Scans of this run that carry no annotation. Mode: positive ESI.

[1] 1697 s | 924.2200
307.2932 8
309.2101 69
311.2982 2
331.2136 4
333.2609 3
335.2396 6
471.2239 3
473.3832 3
491.3219 11
509.4268 3
563.4607 3
565.3446 27
581.3942 11
583.3843 100
686.1594 3
687.1914 2
709.4633 2
725.3043 4
727.4250 19
742.9745 3
744.7381 5
745.4659 3

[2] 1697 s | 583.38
213.1066 4
215.1403 5
237.0892 5
239.1218 7
255.1295 7
257.1270 20
309.1736 59
311.3311 13
331.2516 11
335.1580 6
381.2985 5
403.2776 5
473.3575 21
485.3452 5
491.3896 69
509.4963 29
527.4114 8
529.5740 5
541.3749 5
547.5477 5
564.5594 8
565.4764 100

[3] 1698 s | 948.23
305.3000 7
331.1683 83
332.1750 15
333.2843 17
513.3884 10
587.4179 17
588.4968 12
605.3730 100
606.3633 61
607.5067 29
615.2914 12
719.6620 9
731.3881 10
737.3077 15
749.3700 48
750.3834 24
751.3646 10
766.1600 10
767.0019 16
768.1393 8
884.4984 11
928.8583 9

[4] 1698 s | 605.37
212.9648 18
229.1013 23
237.1450 14
239.2246 19
257.2176 37
321.7069 15
331.1954 81
333.0557 25
335.2662 17
345.2399 15
349.1893 21
404.2440 25
485.4240 18
495.5979 16
496.4028 22
513.3199 100
514.4211 29
523.4344 15
536.3141 14
563.3787 19
587.3383 78
588.4553 53

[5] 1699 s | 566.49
209.0933 4
322.2289 17
323.2342 3
435.3820 43
436.3603 10
453.3250 6
548.4122 100
549.3597 33

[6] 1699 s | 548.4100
209.0691 9
210.1435 2
226.1548 2
322.2387 30
323.2522 7
339.2914 7
340.2651 3
341.2141 3
417.3639 3
434.3640 10
435.3644 100
436.3307 19
452.3861 4
530.4316 5

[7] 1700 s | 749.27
221.0257 11
235.1826 10
247.2452 18
291.1218 100
299.2226 25
309.2427 17
317.1980 12
323.2381 7
335.1136 38
343.2381 11
353.1985 21
441.1364 10
469.4282 8
485.2178 13
529.3072 12
557.4914 9
573.2491 7
617.3552 10
623.2787 15
661.3738 18
705.2705 26
729.5254 8

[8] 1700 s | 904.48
285.1875 26
286.1932 9
309.1187 6
313.2429 21
314.3484 7
341.2389 7
353.1169 5
385.1512 13
485.1432 4
543.2794 9
544.3835 6
545.5624 7
561.3033 37
562.3788 19
563.3629 16
631.3425 4
635.2581 10
705.1943 5
706.4604 4
843.4283 4
887.3790 100
888.3532 19

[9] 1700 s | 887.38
265.0954 31
309.3096 40
341.3491 41
353.1366 16
385.1077 100
397.0482 15
399.1818 23
441.2673 34
473.3035 14
486.1192 10
511.5314 11
561.2953 12
635.3233 62
667.0675 15
711.4779 10
755.4945 19
799.5103 18
825.3063 10
826.4467 10
843.5045 70
868.9323 39
870.2498 35

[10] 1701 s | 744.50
434.3315 7
449.3063 8
486.3596 7
545.4201 7
572.2296 7
603.4098 9
608.3944 9
626.2230 7
636.2742 8
640.7398 23
644.5057 12
654.3145 21
671.7438 11
672.4263 61
673.3893 18
690.2620 100
691.2568 22
699.3367 11
708.4251 44
725.4251 21
726.3753 15
727.2585 11

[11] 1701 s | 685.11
341.0318 12
428.9832 27
537.1715 53
538.1597 14
544.5319 23
563.1468 35
564.1889 15
581.1470 26
582.2690 9
593.1125 7
598.1823 79
599.1622 26
623.1506 65
624.1693 22
625.1392 79
626.1268 26
641.0379 17
653.1519 16
657.1464 66
658.1368 24
667.1358 100
668.1621 29

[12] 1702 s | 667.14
526.4620 8
547.1948 2
591.2039 6
593.1577 22
594.2202 7
605.1948 39
606.2397 18
608.1507 100
609.1837 32
621.1511 12
623.1885 47
624.2958 15
649.1828 12
650.2537 8
652.0994 3

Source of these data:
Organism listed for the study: Uncultured marine microbial community
MS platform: LTQ
Method: positive ionization, LTQ
Setting: water column depth 140 m
Material: marine particulate organic matter
Extract: intact polar lipids
Title: Intact Polar Lipids from Marine Particulate Org Surface
Accession: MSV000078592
